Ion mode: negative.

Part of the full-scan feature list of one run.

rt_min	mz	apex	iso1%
10.95	187.845	7.1e0	-
10.96	172.832	2.1e1	-
10.97	160.842	3.4e1	-
10.97	178.976	1.0e1	-
10.97	144.927	7.1e0	-
10.97	123.905	3.0e0	-
10.98	162.985	1.2e1	-
10.98	101.931	1.0e1	-
10.98	190.924	5.1e0	-
10.98	207.834	1.4e1	-
10.98	141.866	1.4e1	-
10.99	100.933	2.7e1	-
10.99	134.895	2.0e1	-
10.99	118.925	9.3e0	-
11.00	405.264	2.6e1	-
11.01	168.835	1.8e1	-
11.01	134.988	9.1e0	-
11.02	114.937	1.0e1	-
11.03	195.810	3.8e1	-
11.03	118.991	9.1e0	-
11.03	143.988	7.1e0	-
11.04	178.979	1.2e1	-
11.04	118.995	9.1e0	-
11.04	201.801	6.1e0	-
11.05	178.835	9.4e0	-
11.06	112.988	8.6e0	-
11.07	118.926	7.1e0	-
11.08	168.839	1.6e1	-
11.08	173.879	7.1e0	-
11.08	123.901	7.1e0	-
11.08	155.865	5.1e0	-
11.08	340.206	5.1e0	-
11.09	170.834	2.3e1	-
11.09	175.873	4.1e0	-
11.10	134.891	2.2e1	-
11.10	136.892	1.3e1	-
11.11	100.934	2.8e1	-
11.11	117.927	2.5e1	-
11.11	187.975	7.1e0	-
11.12	170.831	2.6e1	-
